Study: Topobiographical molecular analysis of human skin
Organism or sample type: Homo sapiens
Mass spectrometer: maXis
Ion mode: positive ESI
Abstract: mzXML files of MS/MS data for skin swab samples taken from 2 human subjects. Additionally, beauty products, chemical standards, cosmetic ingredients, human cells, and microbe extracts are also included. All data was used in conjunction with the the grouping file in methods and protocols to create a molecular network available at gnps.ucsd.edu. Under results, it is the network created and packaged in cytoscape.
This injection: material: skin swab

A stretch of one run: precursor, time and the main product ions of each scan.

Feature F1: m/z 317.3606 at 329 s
strong (>30%): 149.0592
medium (5-30%): 105.0332 150.0630 299.2543 180.1417 189.1563
weak (<5%): 141.9619 279.1038 143.1083 209.1203 247.1259 121.0860 165.1250 183.0943 289.0930 207.1412 258.2847 299.2130 159.9695 179.1505 204.1788 213.1792

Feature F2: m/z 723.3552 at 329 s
strong (>30%): 337.1049
medium (5-30%): 338.1087 345.2050 409.1971 405.2340 645.3097 551.1426
weak (<5%): 258.2721 384.7231 159.0780 285.1867 185.0878 453.9402 115.0612 131.1081 299.1614 339.2470 341.1513 400.1773 550.3448 95.0874 168.0967

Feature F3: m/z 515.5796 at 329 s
strong (>30%): 258.2785
medium (5-30%): 259.2846 337.2809 245.0594 135.1176 199.0215 133.1053 332.1414 123.0806 183.1024 321.1702 205.1032 279.1005 306.9173 433.2476 513.3065 129.0515 388.2564 431.2512 163.1180 185.1284 229.1426

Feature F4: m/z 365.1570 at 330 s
strong (>30%): 149.0213 163.0773 341.1322 322.2304 165.0918 272.8352 273.0487 157.1007 358.7115 93.0684 129.0628 263.2013 325.1743 173.1005 213.9840 250.0864 267.1496 172.9515 207.1039 253.2182 277.0615 323.1626

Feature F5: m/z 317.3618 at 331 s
strong (>30%): 149.0596
medium (5-30%): 105.0331 150.0646 120.0794 279.1733 129.9314 277.1440 107.0835 151.0278 230.0944 121.1012 225.0474 227.1784 247.1802 153.0822 235.2102 139.1475 155.1381 207.0323 207.0981 209.0137 227.0166

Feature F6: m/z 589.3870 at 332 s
strong (>30%): 289.1432
medium (5-30%): 290.1445 399.2398 569.3293 120.9566 227.1334 535.3272 429.2589 113.0927 123.0915 213.1210 307.1527 314.2256 143.0892 320.1813 413.2435 96.0806 400.2401 273.1898 285.2015 387.2342 206.1122

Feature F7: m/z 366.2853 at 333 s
strong (>30%): 348.2462 341.1311 149.1304 115.1123 117.0853 146.0750 346.2818 131.0852 267.1541 320.2561 323.1159 284.1884 320.2881 133.0961 225.1244 257.1721 324.1102 338.2638 111.0889 167.1082 215.1808 243.0967

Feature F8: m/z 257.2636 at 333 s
strong (>30%): 103.0749 191.1767 249.1627 159.1356 105.0339 123.1180 163.0737 219.1684 117.0896 133.0845 158.1539 209.1143 109.0967 131.1080 205.0774 239.1507 240.2574

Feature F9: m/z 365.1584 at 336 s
strong (>30%): 209.1154 243.0932 359.1408 311.1461 199.1364 135.1129 266.1381 214.1265 330.1044 345.1988 99.0438 243.1149 117.0703 199.1701 217.1569 288.1538 327.2641 363.1637 341.1301

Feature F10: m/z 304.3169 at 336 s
strong (>30%): 212.2389
medium (5-30%): 289.1760 91.0517 210.1161 173.1057 270.2176 153.1659 285.2707 285.3058 133.0989 155.1382 265.1465 157.0932 286.2685 284.2965 287.1882

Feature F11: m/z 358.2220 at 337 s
strong (>30%): 191.1070 163.0767 105.0326
medium (5-30%): 161.0938 192.1089 135.0800 107.0465 162.0976 117.0681 158.1115 233.2173 281.1610 108.0547 130.0471 164.0825 221.1479 304.2272 163.1839 266.2581 95.0457 124.0817 161.1358

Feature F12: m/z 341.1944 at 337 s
strong (>30%): 191.1075
medium (5-30%): 133.0633 173.0955 163.0752 192.1101 107.0492 325.1422 135.0807 105.0320 119.0875 144.0626 146.0662
weak (<5%): 105.0686 145.0619 158.0690 326.1441 339.1124 91.0568 147.0836 120.0577 317.1683 152.0730

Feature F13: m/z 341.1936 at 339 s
strong (>30%): 191.1065 163.0746
medium (5-30%): 325.1441 105.0339 173.0961 133.0656 192.1097 326.1548 339.1086 117.0690 164.0758 161.0928 323.1676 109.1009 135.0786 174.0993 107.0534 322.2160 339.2571 105.0713 224.0101 133.1006

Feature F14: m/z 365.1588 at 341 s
strong (>30%): 243.0932 363.1579 324.1712 351.2014 204.0737 257.1691 328.2215 123.0100 234.9115

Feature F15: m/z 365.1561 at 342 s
strong (>30%): 329.2705 214.1644 175.0995 235.0915 243.1002 345.6719 124.0486 138.1316 154.1592 165.0892 224.0073 149.1282

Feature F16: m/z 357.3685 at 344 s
strong (>30%): 296.2940 163.0753
medium (5-30%): 297.2995 263.2285 355.3755 277.1740 299.2885 337.2625 189.1125 135.1175 178.1273 281.0901 355.2771 102.0541 190.0761 192.1209 99.0537 183.0647 171.0688 197.1160 265.2177 340.2847

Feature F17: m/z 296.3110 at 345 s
strong (>30%): 257.2462 239.2373 275.2592 173.1580 164.9282 133.1029 199.0663 268.3025 181.1597
medium (5-30%): 281.0700 105.0706 151.1188 151.1514 152.0606 153.1265 167.1031 294.1514 141.0914 166.0023 279.2285 266.1185 237.2176

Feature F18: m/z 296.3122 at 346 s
strong (>30%): 257.2493
medium (5-30%): 275.2556 157.1198 277.2092 105.0360 173.1534 177.1733 194.1156 128.0595 209.1862 115.0740 217.8577 253.0850 278.2141 279.2232 125.1336 134.1048 149.1329 151.0351 163.0772 237.2232 235.2071

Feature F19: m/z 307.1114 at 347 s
strong (>30%): 291.1974 163.0754 105.0332
medium (5-30%): 164.0794 153.0914 171.1008 107.0856 106.0383 165.0908 179.1059 109.0994 273.1847 263.1945 105.0687 245.1882 220.9942 108.0175 172.1103 173.0953 219.1332 125.0959 191.1741

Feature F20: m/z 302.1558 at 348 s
strong (>30%): 163.0752
medium (5-30%): 105.0333 164.0786 165.0835
weak (<5%): 106.0373 179.1478 182.1217 109.1009 299.2955 209.1145

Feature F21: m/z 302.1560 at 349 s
strong (>30%): 163.0757
medium (5-30%): 105.0337 164.0798
weak (<5%): 106.0368 243.1430 111.0408 182.0628 202.9648 231.2149 108.0858 207.1025 264.2410 189.1318 238.2204

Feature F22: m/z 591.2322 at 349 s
strong (>30%): 307.0934
medium (5-30%): 308.0971 105.0336 275.1251 399.2275
weak (<5%): 137.0985 267.1688 287.1324 343.1594 177.1100 127.0089 571.3386 142.0591 245.0658 337.1080 163.0774 305.1367 339.1201 349.1219 455.2247 175.1496 227.2206

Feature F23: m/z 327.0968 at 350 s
strong (>30%): 285.2795 286.2791 152.0602 303.2899 250.2593
medium (5-30%): 267.2659 193.2082 130.0902 168.0554 117.0918 97.1006 167.0697 304.2952 109.1009 155.1027 244.0458 293.2268 325.2298 111.1163 183.1735 221.1923 234.0378

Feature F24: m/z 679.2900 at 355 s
strong (>30%): 337.1049 365.1354
medium (5-30%): 338.1076 366.1420 335.1894 357.2970 276.7141 658.2367 105.0320 227.1396 501.2232 677.2449 373.2282 335.0681 439.2645 441.2878 490.7209 107.0568 135.0783 279.1967 335.2282 398.1157

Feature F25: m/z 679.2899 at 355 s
strong (>30%): 337.1048 365.1365
medium (5-30%): 338.1062 677.3409 366.1388 211.1087 677.4311 336.1936 246.0251 335.1809 335.2293 338.1503 105.0320 319.1543 357.3046 473.3358 441.2126 597.3319 103.0770 187.1328 237.1321 252.9968

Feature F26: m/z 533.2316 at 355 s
strong (>30%): 362.1272 503.1391
medium (5-30%): 504.1381 163.0728 105.0349 363.1270 400.1136 530.3425 531.3560 179.0022 219.0479 232.0045 253.0221 269.1956 512.2776
weak (<5%): 245.1310 289.9826 370.0904 107.0383 345.0548 106.0358 335.1227

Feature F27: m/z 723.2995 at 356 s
strong (>30%): 381.1106 385.2670
medium (5-30%): 383.1044 382.1113 105.0347 365.1348 309.2168 153.0823 405.1281 262.2184 229.9903 447.3434 661.2803 127.0738 139.0772 215.1139 163.0745 381.2834 452.2050 636.3505 709.3801 476.2860

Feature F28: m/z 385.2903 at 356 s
strong (>30%): 196.0945
medium (5-30%): 138.0867 197.0985 138.1268 130.0901 245.0748 279.2398 309.1712 146.0630 151.0987 179.0226 322.3089 313.2502 353.2793

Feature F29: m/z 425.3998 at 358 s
strong (>30%): 322.3101
medium (5-30%): 323.3133 160.1344 99.0540 121.1027 324.3161 131.1076 196.0909 282.1645
weak (<5%): 308.2212 105.0707 289.1841 185.0444 406.1531 141.0843 181.0474 182.1152 309.1678 324.1353 423.2699 123.1158 217.1583

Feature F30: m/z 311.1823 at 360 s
strong (>30%): 135.0439 161.0962
medium (5-30%): 136.0474 118.0775 146.0720
weak (<5%): 149.0189 309.1292 274.1536 149.1281 150.0399 245.2025 91.0523 105.0707 147.1270 203.1857 239.1632 309.2354 117.0681 125.0584 131.0902 135.1152 265.0623

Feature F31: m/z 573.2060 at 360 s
strong (>30%): 261.1076 365.1451 123.0894 571.3239 125.1026 221.1538 337.1201 555.3672 175.0915 201.1503 413.2518 119.0881 287.1904 313.1975 129.0153 165.0892 243.1583 272.2640 343.1738 441.1416 233.0746 105.0362

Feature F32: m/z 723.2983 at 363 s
strong (>30%): 381.1104
medium (5-30%): 382.1132 383.1077 105.0320 379.1528 365.1380
weak (<5%): 95.0913 149.1379 377.2954 449.6593 703.0824 191.0230 271.0583 334.0172 348.0045 366.1375 131.1059 265.1628 382.8341 397.0891 301.1570 362.1388

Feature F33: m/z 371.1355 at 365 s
strong (>30%): 105.0342 163.0756
medium (5-30%): 164.0777 353.2690 106.0350 310.0958 313.0558 212.9891 254.9993 359.0441 131.1104 314.0179 354.2857 194.0298 369.3103 309.0940 137.1310 354.2259 274.0352 181.0165 237.0036 283.2531

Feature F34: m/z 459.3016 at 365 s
strong (>30%): 191.1066
medium (5-30%): 135.0794 192.1115 309.2044 163.0736 105.0337 107.0475 145.0610 173.0959 323.1636 414.0743 167.9868 310.0487 315.9999 324.1677
weak (<5%): 145.0987 119.1076 338.0449 106.0343 105.0698 253.1356 175.1258

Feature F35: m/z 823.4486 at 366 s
strong (>30%): 481.2558 365.1371 482.2600
medium (5-30%): 366.1412 483.2686 163.0752 624.3609 645.2435 819.1243
weak (<5%): 194.1600 205.0376 277.1541 425.6666 478.2841 521.2307 125.1004 183.1185 177.1311 336.1717 357.3008 538.3495 703.3564

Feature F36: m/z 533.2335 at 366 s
strong (>30%): 362.1277
medium (5-30%): 503.1384 363.1303 105.0344 399.1137 163.0761 381.1017 364.1226 531.3649
weak (<5%): 521.1489 499.2752 400.1049 504.1447 164.0763 301.1092 370.0800 278.0782 99.0873 261.0766 319.0524 199.1251 351.1396

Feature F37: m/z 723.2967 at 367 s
strong (>30%): 381.1080
medium (5-30%): 382.1123 383.1086 365.1375
weak (<5%): 385.1166 379.1462 384.1128 237.1319 375.2511 145.0459 227.1364 229.1093 170.0716 217.1275 300.1660 586.9976 415.1898 427.2243 452.2089 704.4478 381.8618 428.1721

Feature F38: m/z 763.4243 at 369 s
strong (>30%): 421.2321 365.1348
medium (5-30%): 422.2369 200.1309 437.0924 761.2269 150.1033 227.1246 322.1332 596.3412 203.0497 399.1042 534.1691 536.3770 690.3879 164.0817 206.1123 333.1566 361.2502 460.0603 718.0538 757.8873

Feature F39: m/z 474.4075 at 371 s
strong (>30%): 236.1496 456.3676 457.3651
medium (5-30%): 191.1033 225.1572 259.0023 144.0952 397.3027 285.1378 103.0386 340.6812 403.2852 472.3542 303.1980 303.3019 271.2512 439.3185 459.2203 131.0682 281.1807

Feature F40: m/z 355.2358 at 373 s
strong (>30%): 107.0712
medium (5-30%): 295.1619 313.2963 321.2451 178.1301 258.2480 113.1372 227.1337 91.0578 319.2184 131.0877 145.0988 157.0684 275.2579 303.2399 119.0513 141.1317 254.2507 305.2408 337.1995 187.0267 163.0747

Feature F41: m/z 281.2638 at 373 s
strong (>30%): 263.2363 245.2291 109.1022 119.0860 165.1277 147.1157 163.1459 219.2159 133.1028 151.1470 135.1161
medium (5-30%): 179.1452 139.1133 125.0960 105.0721 125.1321 149.1336 123.1184 146.1040 91.0522 164.1582 222.2226

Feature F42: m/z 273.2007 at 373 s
strong (>30%): 255.1731 225.1281 197.1318
medium (5-30%): 212.1588 256.1768 210.1029 240.1497 167.0878 142.0773 155.0878 171.1118 239.1449 255.2217 157.1000 128.0609 166.0768 143.0883 183.1159 209.1030 215.0994 254.9677 198.0943

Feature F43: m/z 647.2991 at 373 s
strong (>30%): 335.1257
medium (5-30%): 336.1306 337.1048 338.1083
weak (<5%): 334.1627 149.0594 315.1431 205.0904

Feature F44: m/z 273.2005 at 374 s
strong (>30%): 255.1745 225.1283 197.1336
medium (5-30%): 256.1772 212.1586 198.1352 157.0972 210.1010 217.1964 129.0707 158.9563 170.1067 185.0997 182.1092 134.1072 176.9709 207.2126 107.0856 169.0977 123.1136 95.0874 183.1131

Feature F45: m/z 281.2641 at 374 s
strong (>30%): 149.0228
medium (5-30%): 150.0277 121.0312 109.1071 167.0295 165.1275 107.0928 279.1602
weak (<5%): 194.0714 219.2085 129.0898 246.2383 248.0187 275.1544 122.0298 147.1174 191.8537 223.1303 149.9158 167.1545 181.1598 243.2110

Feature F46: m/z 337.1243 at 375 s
strong (>30%): 335.1250 311.1303 267.1575 316.1332
medium (5-30%): 149.0917 315.3828 335.1799 145.0173 145.0987 241.1998 335.3010 309.1362 116.9907 173.0110 304.1925 221.1168 293.1246 291.1229

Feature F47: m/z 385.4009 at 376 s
strong (>30%): 324.3257
medium (5-30%): 325.3294
weak (<5%): 326.3311 360.1383 341.1697 255.1001 339.1676 383.3322 165.1352 273.0258 361.2275 121.0335 343.1813 141.0926 163.1510 339.2572

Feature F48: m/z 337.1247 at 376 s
strong (>30%): 151.0968 335.1233 314.1501 235.1311 319.2914 335.2217 146.9655 203.0044 279.0640 292.1297 121.0685 270.0968 275.1554 316.1416 311.1352

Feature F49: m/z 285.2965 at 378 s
strong (>30%): 180.0823 275.2543 241.1783 131.1036 231.1997 239.1356 247.0991 103.0750 181.1572 115.0783 151.1086 153.1291 199.1646 147.1150 172.1393 179.8137 152.0277 283.2272 235.2029

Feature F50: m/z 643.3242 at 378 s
strong (>30%): 365.1349
medium (5-30%): 366.1416 301.1414 367.1039 162.0963 317.1771 321.2320 319.2325 368.1107 466.5006 312.2182 186.1360 133.0884 560.3240 161.1358 193.9689 319.2041 456.3196 159.1156 165.0943 253.1518 271.0746

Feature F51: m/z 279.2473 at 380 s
strong (>30%): 149.0231
medium (5-30%): 219.2119 261.2166 150.0248 149.0948 121.0277 220.2138 201.1588 91.0559 109.1037 123.0784
weak (<5%): 155.1036 131.0845 163.1484 121.1040 111.1183 198.1278 121.0663 133.0984 161.1308 96.0904 153.0855

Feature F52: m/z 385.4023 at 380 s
strong (>30%): 324.3262
medium (5-30%): 325.3346 374.2084 267.2300 124.0973 121.1013 225.0470 299.0822 285.0775 313.1941 350.2729 383.2773

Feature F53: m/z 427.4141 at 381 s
strong (>30%): 324.3264
medium (5-30%): 325.3289
weak (<5%): 326.3293

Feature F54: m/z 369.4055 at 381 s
strong (>30%): 324.3245 327.1994 345.2097 151.0229
medium (5-30%): 111.0784 105.0707 147.1173 216.1883 173.0246 367.1451 188.1431 203.0694 325.3365 346.2097

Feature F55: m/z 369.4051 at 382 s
strong (>30%): 324.3286 325.3239 345.2095 351.1515 328.2046 327.1976 367.1354 109.1030 154.9328 155.0937 337.2370 91.0578 98.1161
medium (5-30%): 255.0596 260.2230 115.0804 135.1176 211.0625 243.2080 269.1206 270.0804 326.3297

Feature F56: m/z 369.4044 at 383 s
strong (>30%): 324.3265 355.1104 327.1976 345.2089
medium (5-30%): 245.1871 121.0619 131.0854 161.0601 332.1377 109.1009 119.9815 199.0396 330.0648 351.1605 325.3308 106.0846 227.1306 253.1740 255.0819 307.2726 367.1469 356.1189

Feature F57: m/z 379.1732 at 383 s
strong (>30%): 339.1541 377.0903 337.1020 170.9883 354.2222 363.3202
medium (5-30%): 151.0970 282.2781 340.1459 195.1209 279.2334 177.0967 216.1387 231.1453 319.2181 377.2246

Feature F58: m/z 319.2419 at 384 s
strong (>30%): 265.2521 247.2365 284.2661 199.2010 211.2098 189.0825 283.2600 123.1159 105.0666 108.9971 245.1559 278.2143 97.0986 111.0818 161.0929 193.1916 241.2122 154.1295 185.1527 203.0157 296.1360 111.1183

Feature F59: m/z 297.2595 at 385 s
strong (>30%): 279.2317 153.1275 161.0966
medium (5-30%): 233.2251 251.2351 261.2209 109.0995 135.1171 243.2121 275.2619 149.1367 257.2461 163.1476 280.2385 117.0697 95.0878 107.0853 217.1876 234.2272 131.1058 133.1015 135.0468

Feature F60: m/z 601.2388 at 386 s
strong (>30%): 265.2548 163.0748 365.1356 123.1181 379.1513 141.1188 283.2668 302.1377 585.4240 261.1172 438.3192 553.6985 131.0648 364.7692 503.2728 177.1133 211.1347 303.2556 319.2245 358.2560 383.2698 457.7051

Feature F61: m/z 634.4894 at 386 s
strong (>30%): 618.4221 133.0860 617.4246 285.1523 301.2109 319.2261 337.2380 365.1349 454.3458 435.2071 472.3580 135.1176 227.1785 246.9928 281.2522
medium (5-30%): 282.2514 379.2171 631.4207 91.0502 206.1808 131.0831 148.1174

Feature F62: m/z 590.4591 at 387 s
strong (>30%): 573.3980 574.4037
medium (5-30%): 177.1141 448.2683 377.2606 439.3271 135.1176 148.0860 575.3932 297.2490 133.0820 149.1281 159.1181 279.1604 289.2146 349.1255 373.2129 399.6882 436.2696 109.1009 121.0619 153.1266

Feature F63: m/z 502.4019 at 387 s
strong (>30%): 485.3455 359.2052
medium (5-30%): 486.3545 424.3640 407.3344 291.2316 487.3463 177.1099 221.1423 494.8120 105.0360 406.2613 133.0822 360.2060 463.2940 107.0815 121.0619 149.0941 167.1134 239.1478 488.3543 143.9729
